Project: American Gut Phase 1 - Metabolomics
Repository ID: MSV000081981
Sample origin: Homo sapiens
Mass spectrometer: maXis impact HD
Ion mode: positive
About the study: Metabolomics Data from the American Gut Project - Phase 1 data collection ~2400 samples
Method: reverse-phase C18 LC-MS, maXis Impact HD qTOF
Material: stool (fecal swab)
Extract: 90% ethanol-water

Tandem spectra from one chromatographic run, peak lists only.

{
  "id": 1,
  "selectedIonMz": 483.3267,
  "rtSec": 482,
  "msms": {"87.0451": 2, "95.0865": 3, "97.0993": 6, "98.1047": 3, "121.0980": 3, "124.0801": 4, "131.1026": 3, "133.0845": 3, "225.1354": 2, "244.1610": 2, "257.1913": 2, "311.2703": 2, "330.2250": 3, "366.3369": 2, "425.3660": 3, "456.2497": 2, "481.3347": 6, "483.3273": 100}
}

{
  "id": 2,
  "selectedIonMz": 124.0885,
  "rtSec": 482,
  "msms": {"83.0581": 4, "124.0863": 100}
}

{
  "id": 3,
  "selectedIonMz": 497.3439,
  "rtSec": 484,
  "msms": {"81.0672": 1, "89.0563": 1, "95.0872": 1, "99.1146": 1, "130.0502": 1, "133.0897": 1, "143.1072": 1, "177.1116": 1, "178.1167": 1, "179.0991": 1, "212.1348": 1, "231.0789": 1, "449.4120": 1, "479.3861": 1, "495.3209": 1, "495.3774": 1, "495.4412": 1, "497.3451": 100}
}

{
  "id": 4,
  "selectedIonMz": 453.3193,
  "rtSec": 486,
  "msms": {"98.9816": 13, "116.9908": 8, "185.1845": 5, "189.1524": 11, "191.1436": 5, "198.1135": 7, "267.1862": 7, "296.2010": 5, "299.2736": 5, "329.1521": 6, "393.2184": 5, "395.2678": 4, "419.2819": 5, "436.1954": 6, "450.1985": 6, "450.4036": 6, "451.3670": 6, "453.3175": 100}
}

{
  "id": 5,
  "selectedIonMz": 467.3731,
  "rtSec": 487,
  "msms": {"83.0867": 7, "95.0860": 6, "126.0217": 6, "128.1491": 6, "149.1304": 6, "165.0891": 9, "181.0482": 8, "206.8913": 7, "209.1945": 7, "239.1507": 9, "284.1793": 7, "297.1845": 6, "299.2415": 6, "356.3092": 7, "391.3197": 6, "406.0855": 7, "465.3231": 27, "467.3704": 100}
}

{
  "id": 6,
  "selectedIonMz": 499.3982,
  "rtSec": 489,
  "msms": {"97.1002": 12, "98.9835": 14, "107.0823": 8, "109.0997": 13, "121.0986": 17, "137.1351": 19, "173.1091": 9, "173.1279": 8, "207.2143": 8, "250.1817": 9, "317.2660": 7, "317.3257": 13, "319.3019": 7, "448.4179": 8, "497.1292": 8, "497.2798": 7, "497.3441": 33, "499.3972": 100}
}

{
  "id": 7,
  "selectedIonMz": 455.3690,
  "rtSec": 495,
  "msms": {"98.9753": 7, "123.1181": 7, "187.0332": 31, "212.9881": 6, "229.0503": 11, "233.1954": 10, "257.7394": 6, "300.2040": 6, "319.2383": 7, "335.3094": 10, "337.3039": 6, "355.2497": 6, "399.2911": 5, "435.2969": 9, "436.4339": 6, "452.8375": 7, "453.3341": 48, "455.3730": 100}
}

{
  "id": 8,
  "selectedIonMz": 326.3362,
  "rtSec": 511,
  "msms": {"85.1007": 3, "116.0595": 3, "131.0841": 3, "164.0705": 4, "185.1341": 3, "187.1452": 6, "201.1471": 2, "212.8791": 3, "215.1805": 3, "236.9276": 2, "253.1899": 4, "255.1067": 3, "257.2672": 3, "284.2937": 100, "285.2559": 3, "285.2993": 29, "310.3333": 3, "324.2920": 3}
}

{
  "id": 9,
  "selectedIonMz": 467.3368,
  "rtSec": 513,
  "msms": {"98.9626": 5, "98.9841": 14, "138.0561": 5, "147.1064": 4, "208.0634": 6, "247.2376": 5, "283.2635": 4, "310.1944": 5, "328.2660": 7, "347.3506": 4, "354.9806": 5, "447.3926": 6, "464.3814": 6, "465.2791": 4, "465.3262": 6, "465.3552": 10, "465.8284": 5, "467.3333": 100}
}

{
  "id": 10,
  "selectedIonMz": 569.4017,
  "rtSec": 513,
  "msms": {"121.1025": 2, "161.1343": 3, "173.1510": 4, "174.1663": 2, "175.1386": 2, "187.0758": 2, "214.1504": 2, "230.1543": 2, "281.2931": 2, "289.2406": 2, "310.3104": 2, "551.5616": 2, "566.3055": 2, "566.3969": 3, "566.5728": 4, "567.3856": 3, "567.4223": 5, "569.4038": 100}
}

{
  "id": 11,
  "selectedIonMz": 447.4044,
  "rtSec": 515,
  "msms": {"83.0838": 5, "85.1009": 17, "89.0579": 57, "98.9850": 6, "99.1149": 11, "107.0684": 10, "111.1208": 5, "133.0846": 40, "151.0964": 9, "155.1772": 9, "164.0741": 6, "177.1100": 17, "195.1225": 62, "221.1222": 5, "341.3348": 5, "429.3635": 7, "445.3167": 5, "447.4062": 100}
}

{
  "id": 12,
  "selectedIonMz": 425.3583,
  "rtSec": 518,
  "msms": {"99.0800": 7, "118.0902": 5, "133.0340": 5, "137.1289": 4, "151.1121": 5, "191.0690": 5, "191.1725": 6, "229.1568": 6, "268.1678": 6, "279.2119": 5, "285.2065": 7, "287.1372": 5, "339.2986": 5, "408.2643": 5, "423.1637": 7, "423.3103": 5, "423.3791": 6, "425.3614": 100}
}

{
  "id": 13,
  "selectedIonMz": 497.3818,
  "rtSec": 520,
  "msms": {"97.0992": 12, "98.9823": 27, "123.1152": 8, "151.0517": 6, "159.0008": 6, "179.1728": 6, "213.0741": 6, "216.1328": 6, "317.3121": 7, "319.3295": 9, "331.0486": 9, "397.9120": 8, "453.3349": 8, "455.2939": 7, "475.4034": 7, "494.2265": 8, "495.0103": 6, "497.3811": 100}
}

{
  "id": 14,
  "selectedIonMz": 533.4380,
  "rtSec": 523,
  "msms": {"108.0847": 7, "109.1041": 13, "117.0894": 30, "146.0876": 5, "146.1102": 5, "233.1714": 8, "235.1833": 6, "281.2984": 5, "282.2847": 6, "309.3234": 5, "331.2790": 7, "339.3245": 100, "340.3250": 8, "407.3124": 7, "473.3475": 4, "475.2937": 9, "531.3995": 9, "533.4305": 12}
}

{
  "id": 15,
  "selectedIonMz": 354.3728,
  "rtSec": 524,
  "msms": {"91.0536": 4, "130.1212": 4, "133.1009": 6, "143.0862": 3, "175.1307": 6, "185.1444": 5, "247.1995": 5, "284.2962": 10, "285.2614": 3, "285.2985": 3, "306.3241": 5, "310.2661": 3, "337.2896": 6, "338.3413": 7, "352.1979": 4, "352.3634": 5, "354.3746": 100}
}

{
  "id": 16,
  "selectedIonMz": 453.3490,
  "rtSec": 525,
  "msms": {"95.0882": 10, "98.9663": 9, "116.9925": 7, "168.1043": 6, "187.0361": 57, "189.0392": 8, "205.0423": 8, "255.2380": 8, "258.1961": 7, "353.3349": 10, "384.3231": 7, "405.1621": 7, "407.3300": 8, "409.3089": 7, "439.3094": 6, "450.4001": 7, "451.2161": 6, "453.3455": 100}
}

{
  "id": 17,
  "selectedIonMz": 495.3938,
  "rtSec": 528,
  "msms": {"87.0439": 4, "98.9830": 100, "99.0845": 2, "116.9937": 8, "139.0360": 2, "157.9982": 2, "187.0336": 6, "191.0909": 2, "267.1712": 19, "268.1728": 3, "353.3553": 2, "357.3437": 3, "435.3604": 20, "436.3530": 4, "453.3398": 5, "457.3409": 11, "461.3781": 2, "493.3503": 5}
}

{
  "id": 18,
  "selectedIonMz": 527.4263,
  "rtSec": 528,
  "msms": {"112.1180": 8, "161.1245": 10, "163.1449": 15, "166.1733": 9, "175.1344": 14, "183.1413": 9, "185.0468": 8, "195.1359": 8, "233.1774": 8, "242.2411": 8, "265.2525": 9, "327.2041": 9, "345.3451": 12, "481.3818": 9, "524.3227": 10, "524.7334": 8, "525.4108": 8, "527.4308": 100}
}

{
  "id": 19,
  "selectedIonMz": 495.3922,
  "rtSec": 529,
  "msms": {"85.0996": 2, "98.9831": 100, "116.9929": 18, "138.9755": 5, "167.0753": 3, "187.0317": 3, "193.2000": 2, "267.1705": 15, "268.1768": 6, "319.3355": 4, "435.3595": 34, "436.3681": 10, "453.3396": 4, "454.3391": 4, "457.3380": 4, "458.3513": 2, "493.3725": 3, "493.5518": 3}
}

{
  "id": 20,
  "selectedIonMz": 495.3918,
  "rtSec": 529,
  "msms": {"98.9829": 100, "116.9943": 6, "187.0377": 7, "267.1715": 18, "268.1696": 4, "285.1825": 2, "435.3609": 18, "436.3600": 3, "457.3395": 8, "493.2186": 2, "493.4067": 2}
}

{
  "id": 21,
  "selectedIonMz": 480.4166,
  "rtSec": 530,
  "msms": {"87.0443": 6, "97.0977": 4, "98.9843": 100, "100.9874": 6, "135.0110": 4, "236.2305": 5, "252.2712": 5, "264.2682": 37, "267.1750": 5, "268.1747": 5, "282.2814": 11, "433.3559": 7, "435.3600": 10, "436.3589": 11, "437.3640": 7, "464.3922": 4, "464.4423": 27, "465.4488": 8}
}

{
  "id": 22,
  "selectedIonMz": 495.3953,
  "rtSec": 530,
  "msms": {"98.9835": 100, "116.9928": 7, "267.1731": 11, "268.1748": 3, "435.3586": 15, "436.3607": 6, "453.3248": 3, "457.3361": 9}
}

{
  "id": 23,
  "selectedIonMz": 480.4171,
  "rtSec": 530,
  "msms": {"98.9831": 100, "100.9882": 9, "236.2388": 7, "252.2682": 19, "264.2677": 65, "265.2739": 9, "267.1731": 11, "268.1761": 5, "282.2806": 9, "417.3864": 5, "432.3548": 13, "434.4340": 7, "435.3648": 6, "436.3641": 15, "437.3639": 5, "446.4330": 6, "464.4464": 50, "465.4825": 6}
}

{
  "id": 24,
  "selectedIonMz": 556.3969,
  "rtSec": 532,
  "msms": {"98.9877": 7, "117.0903": 18, "122.0939": 4, "123.0915": 7, "124.0867": 100, "175.1332": 13, "204.1541": 6, "215.1531": 6, "234.1730": 6, "244.1676": 5, "251.8950": 4, "273.1878": 6, "291.2092": 4, "297.2199": 4, "311.2880": 6, "373.3953": 5, "553.4232": 7, "554.4205": 5}
}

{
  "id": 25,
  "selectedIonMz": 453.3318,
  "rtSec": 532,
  "msms": {"98.9836": 100, "111.1008": 5, "116.9919": 6, "175.1492": 6, "187.0364": 74, "188.1173": 10, "188.1577": 6, "192.1725": 5, "205.0412": 8, "221.1307": 5, "256.9426": 6, "311.1304": 6, "394.2717": 5, "415.2397": 6, "422.3387": 5, "435.3632": 18, "436.3577": 5, "453.3373": 76}
}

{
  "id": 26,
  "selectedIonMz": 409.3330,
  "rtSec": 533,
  "msms": {"98.9833": 59, "141.1300": 5, "184.0750": 7, "185.0731": 4, "189.1602": 4, "205.1931": 4, "211.0960": 3, "225.1068": 3, "229.0665": 5, "239.1284": 4, "253.1509": 7, "269.2260": 3, "313.2753": 3, "323.2228": 5, "364.8794": 3, "394.2785": 4, "407.3173": 8, "409.3362": 100}
}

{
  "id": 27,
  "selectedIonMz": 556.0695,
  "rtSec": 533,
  "msms": {"81.0297": 7, "98.9845": 5, "115.0742": 6, "117.0914": 43, "123.0880": 13, "124.0860": 100, "125.0721": 6, "125.0896": 4, "126.0660": 4, "157.1008": 5, "175.1323": 35, "215.1443": 8, "224.1743": 4, "233.1737": 9, "234.1712": 4, "291.2139": 6, "431.3589": 7, "447.2915": 5}
}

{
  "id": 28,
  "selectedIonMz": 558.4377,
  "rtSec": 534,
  "msms": {"98.9846": 7, "108.0867": 7, "115.0753": 3, "117.0895": 20, "124.0860": 100, "125.0850": 3, "126.0661": 8, "137.1103": 6, "175.1304": 12, "181.1400": 3, "186.1250": 9, "195.1446": 3, "195.8096": 4, "204.1554": 6, "215.1444": 8, "244.1630": 3, "273.1899": 5, "555.4149": 9}
}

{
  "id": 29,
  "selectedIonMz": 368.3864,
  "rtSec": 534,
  "msms": {"130.1238": 7, "156.0554": 4, "184.2040": 8, "197.1078": 6, "215.1626": 7, "256.2929": 8, "299.0614": 5, "349.3150": 9, "368.3905": 100}
}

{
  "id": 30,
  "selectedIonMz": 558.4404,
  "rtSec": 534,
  "msms": {"84.0440": 3, "98.9825": 7, "99.0787": 4, "117.0898": 7, "124.0869": 100, "125.0846": 8, "126.0643": 10, "175.1330": 9, "186.1235": 5, "215.1423": 11, "233.1785": 9, "244.1685": 5, "267.1806": 3, "302.2082": 4, "389.2469": 3, "542.4182": 4, "555.4399": 8, "556.3920": 4}
}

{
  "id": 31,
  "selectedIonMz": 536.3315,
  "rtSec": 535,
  "msms": {"101.0705": 77, "135.1098": 9, "195.0841": 14, "196.9116": 33, "198.9081": 100, "199.9082": 15, "263.0115": 10, "269.2948": 17, "275.2076": 15, "282.2769": 53, "283.2849": 14, "299.3139": 13, "342.0372": 11, "349.0879": 13, "353.0298": 9, "477.2971": 9, "499.2653": 15, "534.4846": 10}
}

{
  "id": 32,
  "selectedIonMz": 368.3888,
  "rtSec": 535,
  "msms": {"133.1011": 6, "144.1341": 4, "158.1011": 5, "163.1405": 4, "175.1393": 6, "186.1094": 3, "199.1506": 4, "211.2038": 4, "214.2209": 4, "223.1753": 9, "264.2735": 4, "366.1469": 4, "366.3773": 10, "366.4126": 3, "368.3910": 100}
}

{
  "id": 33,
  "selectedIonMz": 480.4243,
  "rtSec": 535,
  "msms": {"85.1004": 4, "98.9830": 100, "100.9871": 6, "118.9961": 4, "177.1083": 3, "177.1649": 5, "192.1098": 5, "267.1718": 13, "268.1708": 12, "404.3753": 4, "421.1669": 3, "432.3059": 3, "432.3494": 5, "433.3545": 5, "435.3624": 14, "436.3619": 11, "461.8205": 4, "478.4217": 3}
}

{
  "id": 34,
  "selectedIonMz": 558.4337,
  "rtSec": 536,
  "msms": {"81.0298": 5, "98.9813": 6, "117.0909": 5, "124.0857": 100, "125.0892": 10, "126.0676": 10, "139.1182": 5, "157.1037": 3, "177.1199": 4, "186.1259": 12, "204.1906": 4, "233.1786": 4, "244.1660": 6, "268.1717": 4, "435.3607": 7, "439.3777": 4, "556.3659": 5, "556.4306": 7}
}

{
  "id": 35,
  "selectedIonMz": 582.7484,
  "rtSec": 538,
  "msms": {"81.0306": 35, "98.9840": 100, "117.0898": 38, "215.1448": 36, "268.9326": 30, "280.2762": 25, "298.3106": 29, "315.2341": 26, "343.3331": 26, "371.2454": 25, "435.3489": 54, "558.0052": 40, "564.5029": 34, "564.5752": 54, "565.5823": 26, "579.4327": 46, "580.2466": 27, "580.4278": 39}
}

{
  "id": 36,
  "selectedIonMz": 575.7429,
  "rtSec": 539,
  "msms": {"99.0810": 49, "117.0907": 100, "118.0951": 22, "175.1329": 97, "186.1227": 23, "214.1369": 21, "214.9108": 21, "215.1428": 33, "233.1734": 54, "244.1750": 49, "259.3028": 21, "291.2123": 31, "291.7289": 22, "292.2192": 31, "389.2450": 27, "572.3934": 25, "573.3660": 23, "573.4275": 40}
}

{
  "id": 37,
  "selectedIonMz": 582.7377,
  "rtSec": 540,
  "msms": {"81.0287": 24, "98.9828": 29, "117.0897": 100, "165.1674": 21, "175.1331": 29, "186.1220": 84, "221.1307": 17, "244.1622": 29, "280.3034": 16, "282.2746": 35, "298.3157": 24, "346.3058": 20, "409.2682": 23, "411.0684": 18, "558.0093": 26, "564.5719": 33, "565.5647": 22, "580.4084": 45}
}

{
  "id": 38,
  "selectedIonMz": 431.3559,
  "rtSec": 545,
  "msms": {"98.9833": 100, "116.9947": 5, "137.0594": 3, "151.0739": 5, "165.0539": 4, "165.0900": 6, "167.0695": 21, "168.0704": 3, "193.0846": 3, "207.1022": 5, "221.1173": 5, "235.1267": 2, "267.1734": 2, "413.3414": 3, "431.3516": 72}
}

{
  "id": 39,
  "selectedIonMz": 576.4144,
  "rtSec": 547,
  "msms": {"98.9798": 16, "117.0905": 15, "165.0922": 25, "175.1277": 15, "185.1106": 9, "186.1260": 12, "191.1068": 11, "215.1416": 11, "228.8888": 9, "244.1750": 11, "282.2754": 15, "296.2569": 15, "317.8871": 8, "444.3908": 12, "573.3629": 19, "573.4980": 12, "574.4076": 15, "576.4087": 100}
}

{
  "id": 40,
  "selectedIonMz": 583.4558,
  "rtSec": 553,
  "msms": {"98.9829": 13, "99.0827": 4, "109.1001": 5, "117.0906": 5, "123.0896": 3, "124.0946": 4, "175.1313": 6, "227.1962": 3, "268.9253": 3, "283.2602": 8, "313.2979": 3, "523.4162": 3, "540.5581": 3, "558.0183": 8, "580.2258": 6, "581.4244": 5, "581.5461": 4, "583.4523": 100}
}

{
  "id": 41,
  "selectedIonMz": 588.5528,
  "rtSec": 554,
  "msms": {"99.0797": 12, "117.0902": 42, "119.0979": 8, "155.0733": 7, "157.1339": 7, "165.0909": 9, "175.1318": 22, "228.1742": 7, "233.1661": 11, "236.2512": 9, "292.2265": 18, "309.2129": 7, "349.2049": 9, "443.3223": 7, "495.3660": 6, "585.4622": 26, "586.0447": 7, "588.5472": 100}
}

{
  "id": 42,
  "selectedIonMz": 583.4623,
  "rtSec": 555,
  "msms": {"98.9831": 25, "115.0766": 18, "116.9950": 18, "147.0903": 18, "148.0873": 19, "149.1096": 19, "175.1334": 19, "254.2465": 19, "297.8777": 13, "384.3764": 17, "499.2831": 15, "558.0225": 36, "579.9432": 14, "580.4019": 19, "581.4318": 24, "581.4765": 14, "581.9107": 24, "583.4545": 100}
}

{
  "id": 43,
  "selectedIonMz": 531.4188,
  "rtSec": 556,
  "msms": {"101.0699": 100, "102.1293": 6, "119.0831": 4, "159.1175": 5, "198.9089": 7, "235.0250": 4, "250.2526": 3, "262.0110": 4, "291.2018": 4, "292.8120": 5, "367.3627": 5, "368.3577": 4, "369.3672": 4, "387.3729": 4, "409.3787": 4, "431.3550": 5, "432.3563": 4, "511.2950": 4}
}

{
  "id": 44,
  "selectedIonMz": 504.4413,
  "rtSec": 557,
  "msms": {"75.0980": 79, "117.0884": 74, "124.1167": 69, "149.0818": 64, "167.0716": 50, "190.9045": 48, "263.1766": 52, "311.2903": 50, "314.2715": 86, "345.7791": 50, "354.2375": 62, "399.2553": 76, "430.1277": 55, "431.3527": 100, "481.7935": 55, "483.4532": 50, "501.3863": 95, "502.3318": 48}
}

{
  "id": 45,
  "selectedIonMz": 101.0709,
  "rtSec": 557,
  "msms": {"100.0523": 5, "100.0771": 24, "100.0949": 6, "100.1110": 7, "101.0702": 100}
}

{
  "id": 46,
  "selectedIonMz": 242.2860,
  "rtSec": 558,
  "msms": {"85.0988": 13, "113.1333": 3, "141.1661": 3, "155.1801": 4, "201.0755": 2, "203.1148": 3, "242.2837": 100}
}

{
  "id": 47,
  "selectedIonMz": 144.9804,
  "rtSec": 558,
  "msms": {"85.0445": 5, "102.0700": 4, "104.0446": 12, "121.9654": 100, "122.1339": 3, "122.9662": 4, "123.9644": 6, "131.9619": 20, "144.9798": 16}
}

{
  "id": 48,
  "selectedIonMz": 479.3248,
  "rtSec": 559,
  "msms": {"85.1008": 3, "98.1024": 3, "98.9829": 100, "116.9927": 7, "124.9329": 3, "177.1099": 3, "206.1143": 3, "237.1332": 3, "267.1685": 16, "268.1754": 3, "311.1265": 4, "431.3540": 9, "432.3025": 4, "432.3638": 3, "435.3643": 13, "436.3670": 4, "459.2735": 3, "479.3223": 32}
}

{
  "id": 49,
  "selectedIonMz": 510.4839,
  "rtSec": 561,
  "msms": {"98.9824": 9, "157.1189": 12, "176.9583": 11, "203.1250": 9, "213.0075": 8, "224.2346": 10, "236.2357": 84, "252.2661": 9, "257.2432": 9, "264.2722": 22, "265.2664": 15, "274.2629": 8, "282.2770": 8, "474.4628": 10, "492.4775": 100, "493.4800": 36, "505.7844": 9, "508.3260": 11}
}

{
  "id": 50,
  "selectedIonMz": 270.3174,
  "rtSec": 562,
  "msms": {"123.0521": 5, "141.1190": 5, "144.1104": 6, "177.1521": 7, "229.1081": 6, "270.3173": 100}
}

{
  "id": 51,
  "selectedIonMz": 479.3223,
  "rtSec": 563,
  "msms": {"89.0577": 2, "98.9103": 3, "98.9838": 100, "116.9923": 8, "124.9403": 4, "133.0837": 3, "167.0742": 4, "267.1726": 13, "268.1667": 2, "381.3493": 2, "431.3460": 6, "432.3593": 4, "435.3556": 13, "436.3560": 5, "437.3642": 3, "476.3069": 4, "477.4797": 2, "479.3261": 33}
}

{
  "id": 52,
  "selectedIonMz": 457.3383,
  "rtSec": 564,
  "msms": {"119.0828": 5, "175.0669": 4, "189.0425": 3, "209.1561": 4, "289.1670": 6, "340.8349": 6, "355.2131": 3, "362.9550": 5, "389.3795": 3, "411.4082": 3, "413.4003": 3, "454.3954": 6, "455.3415": 8, "457.3398": 100}
}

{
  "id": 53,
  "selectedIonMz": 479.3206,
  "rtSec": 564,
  "msms": {"98.9831": 100, "99.9870": 3, "190.0900": 2, "267.1687": 23, "278.1416": 3, "311.1375": 3, "359.2232": 2, "431.3511": 2, "435.3582": 18, "436.3531": 7, "437.3756": 3, "464.5097": 2, "476.4100": 3, "477.4098": 3, "479.3269": 41}
}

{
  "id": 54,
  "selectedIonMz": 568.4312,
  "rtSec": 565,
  "msms": {"163.1469": 5, "183.1216": 5, "199.1479": 5, "203.1766": 7, "217.1642": 5, "233.0315": 5, "281.2961": 18, "282.2790": 71, "283.2848": 18, "299.3022": 9, "309.3232": 17, "310.3106": 79, "311.3161": 38, "327.3343": 5, "413.3229": 5, "565.5660": 100, "566.5670": 48, "568.4315": 10}
}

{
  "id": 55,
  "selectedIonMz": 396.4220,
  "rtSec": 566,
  "msms": {"87.0419": 6, "109.0986": 9, "156.1317": 8, "195.1224": 6, "227.0704": 5, "230.9892": 5, "247.0791": 4, "256.2602": 6, "281.1331": 6, "294.1184": 6, "322.1299": 4, "353.2364": 4, "378.3346": 4, "379.3264": 14, "394.2049": 10, "394.2399": 4, "396.4213": 100}
}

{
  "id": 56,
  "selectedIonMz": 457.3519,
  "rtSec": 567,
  "msms": {"113.0959": 58, "185.1518": 41, "261.8382": 30, "289.1560": 100, "290.1595": 53, "442.3649": 30, "454.3375": 62, "454.3959": 38, "455.3297": 79}
}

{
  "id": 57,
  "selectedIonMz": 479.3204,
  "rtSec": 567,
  "msms": {"98.9832": 100, "116.9935": 2, "124.9386": 2, "133.0877": 2, "198.1623": 2, "267.1736": 11, "311.1302": 3, "431.3651": 3, "435.3639": 16, "436.3618": 3, "479.3248": 42}
}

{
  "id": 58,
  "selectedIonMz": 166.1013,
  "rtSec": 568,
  "msms": {"83.0608": 6, "84.0427": 4, "85.0381": 7, "107.0520": 10, "108.0768": 4, "109.0401": 5, "124.0866": 100, "125.0664": 7, "125.0872": 6, "148.0862": 21}
}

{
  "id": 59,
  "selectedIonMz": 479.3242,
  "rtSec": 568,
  "msms": {"98.9834": 100, "116.9938": 11, "124.9360": 5, "267.1003": 2, "267.1688": 14, "268.1768": 3, "311.1433": 7, "385.7475": 2, "431.3491": 3, "432.3605": 3, "435.3320": 5, "435.3632": 15, "436.3512": 3, "476.3027": 2, "476.6639": 2, "477.2852": 4, "477.4148": 2, "479.3257": 57}
}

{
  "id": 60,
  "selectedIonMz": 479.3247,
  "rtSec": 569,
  "msms": {"98.9827": 100, "99.9866": 3, "124.9384": 7, "267.1715": 23, "268.1724": 3, "283.1807": 5, "311.2965": 3, "316.2336": 3, "431.3470": 4, "432.4344": 4, "435.3692": 11, "465.3737": 3, "475.4721": 3, "476.0707": 3, "476.4260": 4, "477.3599": 3, "477.4386": 4, "479.3228": 85}
}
